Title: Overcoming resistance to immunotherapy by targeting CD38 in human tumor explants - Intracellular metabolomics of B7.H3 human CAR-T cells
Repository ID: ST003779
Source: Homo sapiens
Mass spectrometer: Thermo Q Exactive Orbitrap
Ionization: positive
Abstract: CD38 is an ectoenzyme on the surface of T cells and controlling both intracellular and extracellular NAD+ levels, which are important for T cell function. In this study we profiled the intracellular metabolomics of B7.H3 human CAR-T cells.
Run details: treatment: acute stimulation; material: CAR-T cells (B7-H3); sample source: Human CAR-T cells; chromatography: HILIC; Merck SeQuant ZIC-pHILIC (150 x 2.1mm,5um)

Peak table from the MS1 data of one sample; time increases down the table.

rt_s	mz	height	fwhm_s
904	89.071	1.6e6	45
924	262.888	5.0e5	20
926	257.933	1.0e6	19
926	284.870	3.6e5	18
932	236.124	3.8e5	33
944	128.954	1.3e6	215
961	284.197	3.4e5	153
961	153.114	3.3e5	93
978	98.071	3.2e5	5
985	400.888	2.6e5	66
986	176.103	2.1e6	26
995	88.076	1.2e6	476
1002	152.048	7.3e5	34
1002	168.139	6.0e5	456
1002	261.121	5.5e5	143
1002	128.107	4.3e5	418
1002	322.910	4.2e5	34
1002	351.938	3.4e5	158
1002	241.155	3.4e5	34
1002	187.144	3.3e5	34
1002	197.017	3.3e5	34
1002	173.117	2.7e5	34
1002	198.001	2.5e5	181
1003	200.201	1.0e6	17
1003	136.062	4.6e5	34
1003	142.123	2.8e5	77
1003	169.134	2.4e5	394
1003	203.220	2.4e5	34
1019	163.072	2.3e6	19
1019	164.103	7.7e5	38
1028	75.055	3.7e5	31
1034	374.904	5.0e5	38
1038	143.040	1.1e6	30
1041	146.165	2.0e6	32
1041	144.928	8.0e5	35
1041	105.066	4.8e5	24
1041	243.064	2.7e5	20
1043	709.935	3.2e5	6
1044	98.071	2.0e6	8
1044	105.042	4.4e5	10
1044	81.045	3.8e5	56
1044	101.071	2.4e5	5
1046	148.061	1.0e6	42
1046	119.040	3.0e5	45
1046	244.933	3.0e5	236
1046	266.915	2.7e5	40
1047	165.080	8.1e5	18
1047	165.097	2.9e5	15
1047	296.926	2.9e5	8
1047	344.892	2.6e5	40
1049	269.061	8.2e5	16
1050	135.077	8.3e5	24
1050	166.085	7.2e5	26
1050	290.884	2.8e5	23
1052	147.077	3.9e5	19
1054	292.909	3.8e5	7
1054	186.944	3.4e5	5
1054	358.880	3.2e5	7
1054	202.922	3.0e5	6
1054	268.893	2.8e5	6
1054	226.937	2.7e5	7
1056	165.093	5.4e5	24
1057	194.115	1.1e6	16
1057	129.139	3.7e5	31
1057	250.178	2.9e5	14
1059	130.958	1.8e6	5
1059	191.084	5.6e5	18
1060	180.964	5.5e5	21
1063	234.823	2.4e5	5
1065	128.992	1.3e6	7
1065	128.944	8.5e5	7
1065	378.879	2.6e5	7
1066	128.947	2.4e6	18
1066	169.950	1.0e6	22
1066	212.033	8.5e5	15
1066	168.938	4.7e5	15
1067	698.766	1.7e6	21
1067	128.914	1.6e6	18
1067	234.930	1.6e6	24
1067	274.926	1.4e6	23
1067	128.937	1.1e6	11
1067	128.969	8.4e5	11
1067	550.838	5.8e5	15
1067	528.856	3.0e5	13
1068	242.284	1.6e6	23
1068	742.758	1.5e6	13
1068	780.803	1.3e6	9
1068	83.060	1.0e6	10
1068	685.829	8.6e5	21
1068	605.792	8.3e5	15
1068	791.794	7.6e5	18
1068	932.704	7.3e5	20
1068	519.839	6.1e5	15
1068	655.832	6.1e5	21
1068	937.776	6.0e5	16
1068	674.838	5.4e5	18
1068	948.766	5.3e5	20
1068	102.974	4.9e5	21
1068	594.805	4.9e5	20
1068	870.703	4.8e5	18
